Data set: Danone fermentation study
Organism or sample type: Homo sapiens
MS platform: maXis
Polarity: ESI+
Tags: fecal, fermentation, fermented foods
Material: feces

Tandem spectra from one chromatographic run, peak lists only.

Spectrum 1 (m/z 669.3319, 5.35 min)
m=143.1470 h=15
m=149.0559 h=18
m=163.0755 h=18
m=224.1161 h=17
m=231.0887 h=23
m=233.1465 h=16
m=233.1707 h=20
m=243.0855 h=18
m=249.1903 h=17
m=275.1159 h=15
m=298.2474 h=17
m=302.1181 h=18
m=307.1942 h=31
m=309.2220 h=23
m=319.1887 h=27
m=334.0944 h=26
m=335.2304 h=17
m=337.1064 h=84
m=337.2083 h=130
m=338.1070 h=35
m=338.2107 h=46
m=339.2491 h=50
m=353.0782 h=145
m=354.0771 h=19
m=355.2175 h=348
m=356.2189 h=115
m=357.1834 h=17
m=373.2263 h=1000
m=374.2285 h=190
m=375.2290 h=41
m=391.2386 h=262
m=392.2409 h=39
m=540.4283 h=16
m=578.1583 h=20
m=666.4282 h=16
m=669.3345 h=343

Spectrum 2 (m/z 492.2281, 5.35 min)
m=97.1014 h=15
m=105.0330 h=97
m=121.0974 h=15
m=149.0598 h=172
m=149.1345 h=15
m=160.9911 h=46
m=161.1340 h=19
m=169.0808 h=14
m=179.0025 h=14
m=197.0129 h=51
m=215.0238 h=28
m=267.0580 h=14
m=272.0908 h=17
m=285.0655 h=36
m=326.1115 h=18
m=326.1717 h=21
m=326.6654 h=23
m=333.1573 h=16
m=334.0963 h=1000
m=335.1057 h=92
m=335.1707 h=145
m=335.6722 h=65
m=336.0899 h=29
m=336.1677 h=21
m=336.2515 h=15
m=336.7446 h=25
m=355.2169 h=51
m=357.2796 h=99
m=371.0821 h=44
m=373.2192 h=55
m=375.2893 h=23
m=389.0878 h=19
m=454.3528 h=14
m=475.1132 h=78
m=476.1058 h=18
m=490.3027 h=14

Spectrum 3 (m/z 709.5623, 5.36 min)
m=105.0347 h=28
m=119.0752 h=27
m=133.1022 h=18
m=149.0592 h=1000
m=150.0638 h=139
m=159.1005 h=20
m=161.1305 h=28
m=179.1436 h=22
m=181.1220 h=21
m=215.1772 h=20
m=235.1664 h=18
m=247.1669 h=21
m=261.1848 h=29
m=263.2389 h=47
m=281.2482 h=263
m=282.2558 h=69
m=297.2391 h=22
m=299.2574 h=193
m=300.2564 h=27
m=315.1241 h=102
m=316.1283 h=28
m=317.2676 h=101
m=318.2735 h=29
m=321.2491 h=22
m=337.1043 h=29
m=338.1076 h=29
m=357.2791 h=421
m=358.2802 h=62
m=359.2569 h=21
m=365.1332 h=24
m=390.2007 h=19
m=393.2268 h=40
m=393.2649 h=31
m=399.0699 h=27
m=681.9491 h=19
m=707.4161 h=24

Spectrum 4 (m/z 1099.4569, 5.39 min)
m=173.0946 h=60
m=194.1077 h=71
m=201.1231 h=65
m=213.1279 h=81
m=231.1171 h=67
m=258.1527 h=62
m=328.4077 h=67
m=355.1293 h=73
m=357.2795 h=65
m=359.2028 h=67
m=371.2113 h=62
m=440.3042 h=60
m=486.1160 h=65
m=508.1990 h=67
m=595.3528 h=60
m=606.0219 h=75
m=626.4550 h=69
m=627.3766 h=81
m=639.8640 h=62
m=651.4254 h=65
m=653.2650 h=62
m=679.3112 h=62
m=709.7614 h=77
m=725.4224 h=88
m=739.2536 h=62
m=749.1658 h=60
m=784.4601 h=73
m=793.1715 h=60
m=859.3634 h=88
m=889.3550 h=60
m=919.3889 h=88
m=979.4214 h=158
m=1039.4263 h=106
m=1040.4491 h=77
m=1097.6316 h=60
m=1099.4606 h=1000

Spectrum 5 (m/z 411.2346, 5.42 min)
m=81.0687 h=29
m=84.0776 h=68
m=95.0884 h=48
m=120.9920 h=55
m=127.1112 h=24
m=129.1015 h=26
m=130.0434 h=26
m=135.1143 h=26
m=141.1332 h=30
m=149.0641 h=76
m=149.0961 h=26
m=163.1102 h=34
m=195.1299 h=24
m=197.1225 h=29
m=211.0173 h=26
m=215.1861 h=29
m=221.1886 h=27
m=228.0438 h=26
m=229.1417 h=24
m=229.1994 h=25
m=258.0798 h=26
m=273.2583 h=35
m=346.3066 h=89
m=353.1693 h=29
m=355.2454 h=40
m=357.2768 h=117
m=363.2550 h=24
m=376.2563 h=32
m=389.2120 h=31
m=391.2437 h=60
m=392.3667 h=27
m=401.2359 h=27
m=408.7578 h=26
m=409.2515 h=54
m=409.3449 h=100
m=411.2357 h=1000

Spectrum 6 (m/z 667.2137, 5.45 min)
m=233.0788 h=54
m=243.0901 h=15
m=247.0843 h=38
m=261.0971 h=20
m=337.0339 h=14
m=337.1037 h=1000
m=337.2370 h=112
m=338.1078 h=206
m=338.2366 h=15
m=339.1103 h=23
m=339.2509 h=31
m=353.1019 h=73
m=354.1054 h=23
m=355.2113 h=17
m=371.2115 h=11
m=373.2184 h=20
m=665.3489 h=15

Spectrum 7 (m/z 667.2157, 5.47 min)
m=151.1152 h=17
m=229.0757 h=52
m=233.0759 h=64
m=239.1446 h=19
m=243.0886 h=32
m=247.0872 h=30
m=261.1030 h=50
m=278.2211 h=22
m=335.2184 h=19
m=336.2227 h=18
m=337.0172 h=22
m=337.1033 h=1000
m=337.2333 h=141
m=338.1066 h=213
m=338.2274 h=50
m=339.2530 h=192
m=340.2521 h=17
m=349.6823 h=27
m=351.2203 h=32
m=351.2473 h=23
m=353.0986 h=181
m=353.2023 h=16
m=353.2663 h=19
m=354.1048 h=18
m=355.2158 h=88
m=356.2177 h=36
m=365.1359 h=19
m=371.2048 h=23
m=373.2257 h=343
m=374.2306 h=78
m=389.1900 h=23
m=391.2355 h=97
m=392.2468 h=22
m=436.3206 h=18
m=515.2968 h=17
m=665.3630 h=36

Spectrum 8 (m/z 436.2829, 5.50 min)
m=96.0778 h=56
m=109.1021 h=48
m=133.0686 h=46
m=135.0837 h=46
m=144.0977 h=42
m=151.1121 h=71
m=155.0120 h=42
m=163.1101 h=42
m=171.1216 h=44
m=173.1340 h=41
m=207.1709 h=42
m=219.1465 h=71
m=220.1628 h=38
m=243.9898 h=38
m=255.2030 h=71
m=261.0596 h=39
m=263.1988 h=56
m=264.2701 h=173
m=265.2815 h=53
m=269.2154 h=49
m=282.2068 h=63
m=282.2758 h=90
m=283.2899 h=39
m=292.3472 h=38
m=335.1808 h=44
m=337.1055 h=57
m=362.2256 h=42
m=377.7259 h=44
m=383.3392 h=98
m=391.3300 h=48
m=391.7017 h=41
m=398.2515 h=42
m=401.3030 h=41
m=409.7349 h=61
m=418.2644 h=88
m=436.2821 h=1000

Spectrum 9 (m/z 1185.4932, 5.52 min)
m=115.0539 h=73
m=123.0794 h=81
m=166.0702 h=76
m=185.1002 h=68
m=205.1041 h=91
m=261.1214 h=76
m=275.1307 h=68
m=283.1309 h=81
m=290.1603 h=73
m=292.1517 h=83
m=430.1333 h=68
m=432.7282 h=78
m=448.1641 h=78
m=467.3523 h=81
m=556.2680 h=68
m=563.2955 h=98
m=602.7418 h=93
m=622.9492 h=73
m=647.3346 h=96
m=678.6348 h=91
m=705.3231 h=154
m=766.3494 h=103
m=863.0372 h=73
m=936.4335 h=86
m=945.2784 h=86
m=1005.4341 h=144
m=1007.4547 h=93
m=1053.8113 h=78
m=1065.4503 h=144
m=1066.4764 h=83
m=1087.2085 h=103
m=1125.4769 h=191
m=1126.5012 h=101
m=1127.4695 h=161
m=1159.0118 h=86
m=1185.4971 h=1000

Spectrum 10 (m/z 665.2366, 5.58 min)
m=109.0652 h=14
m=169.0754 h=15
m=190.9630 h=14
m=196.0932 h=16
m=213.0629 h=16
m=229.1422 h=14
m=238.1268 h=16
m=248.0896 h=25
m=259.1342 h=14
m=265.1471 h=19
m=291.1977 h=16
m=305.1498 h=14
m=319.2400 h=16
m=335.2125 h=17
m=336.1638 h=16
m=337.1034 h=476
m=337.2357 h=20
m=338.1128 h=60
m=340.1762 h=16
m=345.0829 h=19
m=351.1202 h=1000
m=351.1771 h=23
m=352.1260 h=276
m=353.0739 h=24
m=353.1269 h=37
m=353.2325 h=25
m=438.7522 h=18
m=475.1562 h=21
m=495.2523 h=17
m=503.9829 h=21
m=507.0645 h=23
m=529.2525 h=20
m=651.3664 h=18
m=662.3384 h=26
m=663.3364 h=21
m=663.4127 h=23

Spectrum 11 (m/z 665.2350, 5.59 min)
m=105.0267 h=12
m=160.1338 h=16
m=176.9653 h=14
m=209.1537 h=13
m=213.7532 h=14
m=235.1801 h=15
m=248.1299 h=13
m=267.1243 h=16
m=333.2035 h=26
m=337.1037 h=580
m=337.2367 h=18
m=338.1078 h=134
m=339.1138 h=16
m=349.1691 h=17
m=349.2135 h=20
m=351.0425 h=21
m=351.1207 h=1000
m=351.2056 h=14
m=352.1220 h=182
m=353.1264 h=38
m=363.1420 h=12
m=370.1819 h=14
m=400.8606 h=15
m=413.2075 h=14
m=427.1901 h=12
m=447.0108 h=18
m=449.2327 h=12
m=534.3657 h=13
m=558.6606 h=17
m=634.5371 h=15
m=654.3316 h=12
m=662.4017 h=17
m=662.4590 h=23
m=663.3611 h=22
m=663.3849 h=19
m=663.4418 h=19

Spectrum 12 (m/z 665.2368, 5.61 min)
m=127.0486 h=11
m=157.0390 h=12
m=183.1008 h=10
m=202.1197 h=15
m=204.9049 h=11
m=238.1741 h=10
m=249.0616 h=10
m=275.1808 h=18
m=285.1086 h=11
m=301.2141 h=16
m=327.8037 h=10
m=337.0128 h=16
m=337.1046 h=885
m=337.2455 h=14
m=338.1072 h=135
m=339.1153 h=20
m=339.2386 h=11
m=343.2254 h=12
m=349.1978 h=23
m=351.1199 h=1000
m=351.2096 h=17
m=352.1214 h=189
m=353.1297 h=44
m=353.1649 h=14
m=354.2027 h=11
m=389.2249 h=11
m=606.2715 h=11
m=614.7405 h=11
m=656.9138 h=12
m=663.3808 h=12
m=663.4388 h=22

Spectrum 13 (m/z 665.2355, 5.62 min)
m=107.0854 h=19
m=130.0894 h=20
m=133.9703 h=18
m=149.0563 h=32
m=150.0616 h=18
m=157.1030 h=23
m=175.1075 h=18
m=182.0960 h=21
m=199.0604 h=24
m=238.1213 h=23
m=255.2349 h=18
m=277.2185 h=19
m=292.2163 h=19
m=305.1865 h=19
m=336.7521 h=19
m=337.1042 h=878
m=337.1499 h=23
m=338.0550 h=21
m=338.1036 h=182
m=339.1222 h=25
m=349.1654 h=24
m=349.2489 h=33
m=351.0543 h=21
m=351.1200 h=1000
m=351.2818 h=26
m=352.1221 h=273
m=353.1255 h=86
m=357.1467 h=18
m=367.1569 h=19
m=371.2147 h=18
m=389.2095 h=19
m=428.3474 h=19
m=465.2810 h=18
m=498.7286 h=20
m=595.3372 h=22
m=663.4396 h=85

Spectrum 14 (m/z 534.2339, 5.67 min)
m=77.0383 h=23
m=93.0685 h=21
m=105.0394 h=21
m=105.0720 h=23
m=107.0924 h=29
m=119.0912 h=38
m=133.1004 h=24
m=139.0397 h=24
m=143.0924 h=22
m=147.0827 h=39
m=149.0594 h=1000
m=150.0613 h=163
m=171.1202 h=25
m=182.8013 h=28
m=193.0855 h=188
m=219.1859 h=22
m=227.1163 h=22
m=247.9434 h=28
m=263.1440 h=26
m=296.2291 h=26
m=307.1193 h=397
m=308.1178 h=109
m=326.2470 h=26
m=331.2755 h=25
m=337.1129 h=25
m=351.1447 h=138
m=385.2271 h=23
m=403.3609 h=23
m=417.1615 h=35
m=433.3044 h=22
m=515.3800 h=24
m=517.3763 h=28
m=531.1893 h=24
m=531.3026 h=36
m=532.2830 h=22
m=532.3316 h=38

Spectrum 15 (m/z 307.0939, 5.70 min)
m=85.0987 h=60
m=86.1047 h=63
m=95.0556 h=120
m=101.0629 h=95
m=105.0322 h=66
m=107.0830 h=66
m=110.1014 h=86
m=121.0675 h=69
m=125.0970 h=69
m=129.0158 h=80
m=135.1141 h=69
m=136.9271 h=72
m=163.0744 h=195
m=165.0931 h=527
m=171.1036 h=126
m=174.0623 h=103
m=178.9998 h=63
m=179.1113 h=215
m=179.1468 h=69
m=189.1148 h=89
m=192.1269 h=63
m=193.1317 h=77
m=201.0413 h=75
m=205.1365 h=77
m=205.1569 h=126
m=215.1321 h=112
m=219.1343 h=92
m=232.1422 h=72
m=244.1846 h=72
m=250.1494 h=86
m=259.0835 h=63
m=271.1685 h=72
m=289.2041 h=75
m=291.1957 h=645
m=305.3024 h=304
m=307.0955 h=1000

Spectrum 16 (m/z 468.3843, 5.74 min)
m=121.0486 h=66
m=131.0020 h=77
m=133.0620 h=89
m=139.1469 h=84
m=149.0992 h=89
m=159.0774 h=69
m=173.1161 h=92
m=189.0890 h=82
m=189.1207 h=161
m=191.1815 h=66
m=199.1791 h=120
m=217.1723 h=61
m=218.1610 h=69
m=219.0866 h=61
m=228.9145 h=64
m=261.1128 h=77
m=279.2352 h=61
m=285.2303 h=61
m=286.0977 h=117
m=289.2492 h=61
m=292.1334 h=84
m=295.2244 h=92
m=305.2290 h=79
m=379.3190 h=79
m=380.3293 h=311
m=381.0671 h=82
m=381.3351 h=112
m=411.3521 h=87
m=417.2995 h=82
m=430.3878 h=69
m=434.8642 h=64
m=439.7878 h=64
m=449.3665 h=105
m=451.3168 h=102
m=466.7739 h=71
m=468.3828 h=1000

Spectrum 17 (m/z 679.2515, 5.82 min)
m=335.1909 h=11
m=335.2177 h=22
m=337.1042 h=1000
m=338.1089 h=169
m=339.1105 h=22
m=365.1359 h=605
m=366.1402 h=122
m=367.1425 h=16

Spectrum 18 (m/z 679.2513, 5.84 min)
m=335.2198 h=14
m=337.1043 h=1000
m=338.1083 h=220
m=339.1098 h=24
m=365.1355 h=562
m=366.1395 h=155
m=367.1364 h=17
m=677.4339 h=12

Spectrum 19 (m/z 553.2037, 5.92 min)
m=85.1035 h=29
m=105.0272 h=34
m=122.0051 h=34
m=135.1181 h=53
m=149.0598 h=974
m=150.0611 h=65
m=153.0547 h=34
m=165.0792 h=45
m=184.0784 h=29
m=193.0874 h=446
m=194.0881 h=88
m=197.0214 h=37
m=225.1631 h=32
m=227.1312 h=39
m=227.1579 h=33
m=241.1463 h=29
m=242.2808 h=84
m=261.1875 h=32
m=271.2281 h=34
m=277.2260 h=32
m=278.1069 h=28
m=293.2200 h=85
m=333.0944 h=52
m=337.1013 h=59
m=342.1068 h=54
m=343.2056 h=29
m=345.0232 h=28
m=365.2907 h=39
m=385.1200 h=38
m=399.3142 h=35
m=480.6826 h=33
m=536.3975 h=28
m=550.3233 h=42
m=551.2745 h=36
m=551.3532 h=33
m=553.2079 h=1000

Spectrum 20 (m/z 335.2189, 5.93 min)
m=95.0866 h=56
m=99.0779 h=29
m=105.0313 h=25
m=149.0477 h=38
m=150.0307 h=34
m=150.0647 h=44
m=151.0653 h=48
m=151.0956 h=43
m=154.1288 h=26
m=160.9884 h=24
m=163.1441 h=26
m=170.9944 h=27
m=172.9251 h=41
m=174.8697 h=34
m=182.1568 h=31
m=185.0053 h=24
m=193.0218 h=27
m=193.1240 h=22
m=225.0905 h=30
m=228.0543 h=37
m=228.1989 h=25
m=242.2770 h=27
m=248.0956 h=26
m=261.1060 h=27
m=264.0973 h=42
m=271.8634 h=42
m=288.1978 h=50
m=301.2016 h=31
m=310.0700 h=25
m=311.0556 h=29
m=313.0612 h=26
m=314.1977 h=42
m=333.0899 h=24
m=333.1602 h=27
m=333.2061 h=27
m=335.2207 h=1000

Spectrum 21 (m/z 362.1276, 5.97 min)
m=105.0329 h=251
m=106.0359 h=18
m=163.0748 h=1000
m=164.0787 h=133
m=178.9998 h=11
m=197.0104 h=18
m=215.0224 h=19
m=243.1000 h=11
m=301.1103 h=33
m=362.1279 h=114

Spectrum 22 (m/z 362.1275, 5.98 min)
m=105.0331 h=224
m=106.0363 h=10
m=163.0749 h=1000
m=164.0784 h=172
m=165.0813 h=14
m=179.0031 h=11
m=197.0118 h=14
m=215.0219 h=22
m=243.0998 h=11
m=301.1111 h=40
m=362.1284 h=124

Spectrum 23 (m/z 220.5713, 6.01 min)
m=79.0533 h=47
m=93.0671 h=54
m=95.0534 h=60
m=97.1029 h=46
m=99.0805 h=38
m=104.9903 h=57
m=105.0332 h=1000
m=106.0363 h=255
m=109.0974 h=36
m=121.0626 h=42
m=124.0746 h=33
m=133.1002 h=59
m=148.9752 h=46
m=150.9644 h=38
m=153.9990 h=31
m=158.0741 h=47
m=160.9904 h=67
m=163.0733 h=185
m=168.9887 h=39
m=176.0070 h=42
m=178.0077 h=39
m=179.0016 h=78
m=183.0376 h=47
m=196.9728 h=47
m=197.0136 h=286
m=200.0590 h=67
m=200.9838 h=41
m=201.1151 h=49
m=203.1496 h=31
m=209.0233 h=31
m=209.0629 h=288
m=210.0773 h=31
m=211.0681 h=34
m=215.0214 h=451
m=216.0271 h=38
m=218.0704 h=173

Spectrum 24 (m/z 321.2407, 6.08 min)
m=107.0766 h=35
m=136.0765 h=68
m=137.0765 h=35
m=148.1111 h=78
m=161.1307 h=63
m=167.1021 h=43
m=175.1485 h=41
m=193.0666 h=31
m=211.0698 h=35
m=217.0361 h=33
m=217.1523 h=41
m=217.8074 h=59
m=223.0654 h=45
m=229.0664 h=37
m=242.1459 h=59
m=249.2512 h=37
m=281.2536 h=55
m=289.2762 h=63
m=296.6970 h=49
m=297.1165 h=96
m=299.1430 h=33
m=305.2646 h=39
m=309.2265 h=76
m=317.6893 h=35
m=319.1898 h=43
m=319.2255 h=121
m=321.2394 h=1000

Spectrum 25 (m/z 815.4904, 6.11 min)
m=85.1018 h=18
m=89.0587 h=85
m=90.0629 h=17
m=113.0603 h=17
m=121.0621 h=24
m=133.0864 h=98
m=166.0920 h=18
m=177.1175 h=35
m=188.1016 h=18
m=189.1002 h=16
m=191.1054 h=18
m=221.1197 h=15
m=247.2051 h=34
m=265.1614 h=24
m=279.1569 h=16
m=291.2283 h=37
m=365.1386 h=23
m=471.1350 h=22
m=496.2563 h=15
m=510.2635 h=19
m=595.3293 h=18
m=639.3585 h=18
m=655.3445 h=16
m=772.4187 h=42
m=772.9176 h=18
m=773.4410 h=16
m=782.4787 h=20
m=804.4969 h=29
m=805.9947 h=15
m=811.5490 h=45
m=812.4948 h=21
m=812.8776 h=24
m=813.0118 h=517
m=813.3562 h=16
m=813.5163 h=414
m=815.4886 h=1000

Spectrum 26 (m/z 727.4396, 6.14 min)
m=85.1007 h=20
m=87.0423 h=22
m=89.0611 h=41
m=117.0909 h=14
m=121.0639 h=14
m=127.1513 h=13
m=131.0697 h=22
m=133.0863 h=98
m=134.0893 h=15
m=166.0931 h=24
m=177.1124 h=69
m=199.1245 h=22
m=221.1367 h=21
m=243.1499 h=17
m=247.2063 h=38
m=248.2089 h=13
m=265.1675 h=29
m=287.1465 h=15
m=291.2290 h=32
m=309.1877 h=14
m=333.2208 h=13
m=349.1812 h=37
m=365.1378 h=17
m=366.1412 h=13
m=399.2872 h=38
m=400.2892 h=19
m=407.2030 h=15
m=419.2183 h=13
m=716.4511 h=35
m=716.9461 h=24
m=717.4488 h=20
m=723.4727 h=16
m=724.4141 h=22
m=724.9609 h=409
m=725.4603 h=340
m=727.4366 h=1000

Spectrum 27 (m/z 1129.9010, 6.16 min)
m=135.1161 h=25
m=149.1318 h=34
m=163.1478 h=34
m=169.1210 h=23
m=177.1632 h=30
m=181.1212 h=23
m=189.1628 h=15
m=191.1790 h=22
m=195.1373 h=39
m=203.1784 h=14
m=205.1940 h=16
m=209.1530 h=36
m=217.1956 h=17
m=223.1675 h=26
m=235.1697 h=15
m=237.1844 h=18
m=245.2250 h=19
m=249.1855 h=32
m=263.2003 h=40
m=277.2168 h=17
m=323.2737 h=48
m=324.2778 h=17
m=341.2839 h=118
m=342.2867 h=30
m=359.2243 h=13
m=359.2940 h=1000
m=360.2973 h=254
m=361.3006 h=33
m=717.5787 h=18
m=735.5905 h=73
m=736.5953 h=38
m=737.6027 h=12
m=753.6022 h=351
m=754.6063 h=182
m=755.6103 h=43
m=1129.8988 h=12

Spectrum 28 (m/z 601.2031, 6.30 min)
m=89.0588 h=142
m=127.8944 h=26
m=133.0652 h=27
m=133.0842 h=50
m=165.0739 h=26
m=165.0956 h=26
m=169.1857 h=28
m=175.1055 h=28
m=177.1143 h=31
m=184.2098 h=33
m=233.0710 h=49
m=261.1126 h=37
m=307.2290 h=28
m=319.2254 h=100
m=320.2268 h=28
m=335.1670 h=31
m=348.1783 h=28
m=381.0917 h=75
m=392.7177 h=28
m=406.2801 h=32
m=410.1495 h=27
m=421.1303 h=29
m=422.3629 h=43
m=443.2805 h=29
m=582.3248 h=28
m=583.4340 h=74
m=584.4394 h=51
m=588.5521 h=31
m=591.0278 h=27
m=592.7060 h=28
m=593.9249 h=53
m=595.4343 h=32
m=598.3737 h=28
m=599.3937 h=62
m=599.4583 h=33
m=601.2079 h=1000

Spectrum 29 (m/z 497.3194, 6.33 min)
m=81.0706 h=26
m=85.1018 h=31
m=87.0422 h=36
m=89.0603 h=170
m=99.1157 h=47
m=111.0765 h=30
m=124.0801 h=25
m=133.0857 h=107
m=135.0955 h=28
m=155.0152 h=29
m=166.0883 h=47
m=177.1139 h=35
m=188.0939 h=36
m=199.1271 h=27
m=210.1119 h=29
m=221.1350 h=49
m=241.2134 h=46
m=265.1637 h=34
m=287.1502 h=27
m=301.2195 h=27
m=309.1845 h=26
m=311.2231 h=26
m=327.1975 h=24
m=353.2174 h=27
m=395.2366 h=34
m=395.7261 h=25
m=450.2869 h=32
m=486.3249 h=75
m=486.8366 h=30
m=488.3466 h=27
m=494.3002 h=62
m=494.8420 h=63
m=495.2662 h=27
m=495.3239 h=90
m=495.3862 h=48
m=497.3197 h=1000

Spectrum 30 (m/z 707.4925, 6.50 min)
m=177.1102 h=5
m=365.1378 h=13
m=703.5278 h=8
m=704.5482 h=14
m=705.5445 h=7
m=707.4925 h=1000

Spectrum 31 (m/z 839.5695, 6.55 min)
m=89.0582 h=7
m=133.0834 h=10
m=835.6147 h=37
m=836.6259 h=30
m=837.6223 h=7
m=839.5713 h=1000

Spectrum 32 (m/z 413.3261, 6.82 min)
m=95.0861 h=12
m=105.0301 h=9
m=109.1013 h=16
m=115.0555 h=16
m=122.1090 h=9
m=135.0799 h=9
m=136.0834 h=11
m=149.0564 h=14
m=159.0883 h=12
m=162.1328 h=10
m=171.1144 h=9
m=173.1300 h=9
m=183.1151 h=9
m=215.1345 h=11
m=227.1898 h=9
m=231.1774 h=12
m=246.1249 h=12
m=247.1497 h=10
m=249.1700 h=16
m=251.1422 h=12
m=265.2564 h=11
m=295.3570 h=9
m=313.2776 h=9
m=329.0626 h=10
m=333.1983 h=12
m=367.1685 h=12
m=373.3104 h=9
m=374.7038 h=11
m=375.2244 h=10
m=395.3684 h=9
m=396.3777 h=10
m=396.7202 h=12
m=409.4629 h=9
m=411.3067 h=12
m=411.3647 h=16
m=413.3249 h=1000

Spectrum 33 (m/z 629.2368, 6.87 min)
m=99.1164 h=42
m=131.1036 h=32
m=133.0834 h=73
m=135.1174 h=37
m=159.1189 h=60
m=165.0879 h=30
m=170.1168 h=32
m=189.0165 h=39
m=195.1074 h=32
m=203.1815 h=48
m=220.9985 h=34
m=261.1079 h=210
m=262.1125 h=62
m=285.0866 h=34
m=287.0898 h=63
m=295.2209 h=35
m=312.2595 h=83
m=313.2714 h=32
m=333.1960 h=34
m=337.1015 h=243
m=338.1114 h=138
m=384.1801 h=35
m=385.1580 h=40
m=409.1311 h=143
m=410.1279 h=78
m=454.3647 h=32
m=485.3372 h=30
m=507.1962 h=141
m=518.8869 h=40
m=609.4785 h=35
m=611.4916 h=65
m=613.4886 h=46
m=626.3809 h=39
m=626.4479 h=60
m=627.3753 h=55
m=629.2377 h=1000

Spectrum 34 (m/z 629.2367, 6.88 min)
m=89.0561 h=54
m=93.0681 h=27
m=133.0871 h=71
m=147.1146 h=30
m=155.1772 h=29
m=161.1216 h=26
m=189.0207 h=38
m=190.0952 h=30
m=193.1294 h=34
m=211.1227 h=28
m=221.1445 h=34
m=261.1115 h=112
m=279.2359 h=34
m=287.0920 h=37
m=299.2655 h=29
m=312.2614 h=28
m=331.2485 h=27
m=337.1055 h=102
m=338.1146 h=87
m=339.1091 h=41
m=353.1935 h=34
m=355.3413 h=44
m=369.7365 h=29
m=385.2244 h=27
m=407.2990 h=32
m=409.1252 h=216
m=410.1358 h=70
m=415.2500 h=57
m=507.1986 h=44
m=508.2193 h=31
m=611.4249 h=42
m=611.4789 h=91
m=626.3995 h=28
m=627.3777 h=51
m=627.4311 h=91
m=629.2357 h=1000

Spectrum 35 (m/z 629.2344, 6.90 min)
m=85.1023 h=51
m=89.0617 h=86
m=133.0889 h=75
m=135.0789 h=38
m=147.0988 h=38
m=155.0015 h=37
m=155.1785 h=37
m=177.1152 h=84
m=178.0843 h=37
m=202.0545 h=37
m=252.1867 h=38
m=261.1087 h=201
m=263.1204 h=38
m=278.1874 h=37
m=295.2245 h=38
m=317.1775 h=38
m=319.1755 h=46
m=334.2080 h=36
m=337.0982 h=97
m=370.2867 h=43
m=408.1830 h=46
m=409.1212 h=61
m=417.3179 h=37
m=429.3356 h=38
m=507.1951 h=38
m=535.3490 h=45
m=596.9349 h=37
m=610.4585 h=40
m=611.4631 h=74
m=612.4800 h=62
m=613.4030 h=51
m=613.4870 h=39
m=626.3929 h=42
m=627.4222 h=100
m=627.5023 h=42
m=629.2350 h=1000

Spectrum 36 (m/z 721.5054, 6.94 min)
m=123.1215 h=10
m=131.0708 h=9
m=135.0818 h=18
m=148.0076 h=9
m=149.0947 h=9
m=150.0594 h=9
m=162.1003 h=9
m=170.0993 h=10
m=184.0707 h=9
m=188.1560 h=9
m=225.1137 h=9
m=243.2062 h=9
m=281.1786 h=9
m=287.2007 h=16
m=304.1838 h=9
m=337.1056 h=30
m=338.1111 h=15
m=355.2836 h=20
m=364.0628 h=13
m=365.1293 h=10
m=381.2380 h=11
m=381.2614 h=11
m=383.3058 h=10
m=385.3116 h=11
m=392.2862 h=9
m=436.3737 h=13
m=525.3583 h=14
m=564.7733 h=10
m=572.0841 h=9
m=622.2644 h=10
m=701.5414 h=10
m=705.4081 h=19
m=718.5616 h=19
m=719.4078 h=18
m=719.4716 h=20
m=721.5087 h=1000

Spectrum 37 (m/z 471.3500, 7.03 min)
m=85.0624 h=43
m=121.0631 h=43
m=133.0842 h=77
m=135.0871 h=43
m=143.0718 h=47
m=145.1051 h=66
m=149.0676 h=67
m=154.0763 h=41
m=154.1238 h=44
m=175.0903 h=43
m=200.1150 h=43
m=229.1582 h=75
m=230.1172 h=43
m=247.1645 h=58
m=248.1301 h=43
m=248.2134 h=69
m=271.2089 h=41
m=294.2948 h=49
m=297.2735 h=51
m=301.2158 h=47
m=330.1343 h=49
m=331.2224 h=46
m=340.0475 h=46
m=383.2537 h=43
m=383.3313 h=89
m=384.3414 h=47
m=423.3342 h=49
m=425.3367 h=69
m=426.3600 h=52
m=433.3757 h=70
m=453.3372 h=525
m=453.5351 h=51
m=454.3430 h=101
m=468.3510 h=54
m=469.3240 h=118
m=471.3559 h=1000

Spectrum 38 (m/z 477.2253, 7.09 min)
m=95.0853 h=38
m=107.0735 h=52
m=125.0610 h=44
m=131.0827 h=52
m=135.1175 h=41
m=145.1031 h=52
m=164.9246 h=43
m=165.0958 h=39
m=167.1021 h=43
m=169.0655 h=39
m=175.9828 h=39
m=177.1105 h=74
m=197.0617 h=39
m=205.1250 h=38
m=211.0680 h=51
m=225.1286 h=38
m=230.1709 h=38
m=234.2347 h=62
m=251.0409 h=57
m=251.0649 h=56
m=258.1990 h=43
m=334.2790 h=51
m=357.2826 h=54
m=360.3091 h=59
m=363.1721 h=172
m=365.1867 h=46
m=415.3409 h=59
m=419.2363 h=87
m=433.3318 h=77
m=434.2959 h=41
m=457.2932 h=52
m=457.3978 h=49
m=458.3872 h=65
m=474.3317 h=54
m=475.3099 h=203
m=477.2233 h=1000

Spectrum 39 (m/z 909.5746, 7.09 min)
m=87.0421 h=82
m=142.9465 h=38
m=165.0876 h=38
m=197.1129 h=41
m=311.1721 h=41
m=311.2100 h=45
m=315.1009 h=48
m=351.1837 h=53
m=355.2044 h=42
m=365.1419 h=49
m=384.1876 h=37
m=397.1514 h=38
m=413.3235 h=37
m=439.2142 h=37
m=456.3624 h=37
m=461.3154 h=36
m=463.3348 h=40
m=498.3645 h=55
m=499.3822 h=40
m=537.3329 h=36
m=547.3313 h=36
m=609.4042 h=42
m=614.2354 h=40
m=679.3671 h=41
m=761.2295 h=41
m=803.3860 h=40
m=805.5256 h=66
m=806.5208 h=56
m=863.5600 h=93
m=864.4729 h=44
m=864.5719 h=40
m=879.5551 h=38
m=905.6250 h=75
m=906.3989 h=37
m=906.6401 h=53
m=909.5770 h=1000

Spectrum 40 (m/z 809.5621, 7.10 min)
m=133.1028 h=19
m=159.1411 h=23
m=163.0717 h=36
m=184.0750 h=21
m=227.1264 h=20
m=260.1748 h=18
m=266.1636 h=23
m=268.9384 h=18
m=335.2595 h=20
m=337.1043 h=62
m=338.1050 h=31
m=349.1356 h=21
m=359.1880 h=18
m=365.1349 h=28
m=366.1416 h=43
m=433.3305 h=28
m=437.3242 h=19
m=443.3470 h=23
m=465.3414 h=19
m=475.1091 h=28
m=483.3329 h=20
m=491.3235 h=26
m=493.2442 h=33
m=495.2598 h=32
m=495.3528 h=25
m=519.2601 h=18
m=805.4909 h=20
m=805.5852 h=45
m=806.4654 h=33
m=806.5904 h=31
m=806.6282 h=23
m=807.3892 h=18
m=807.4941 h=33
m=807.5468 h=42
m=807.6210 h=59
m=809.5609 h=1000
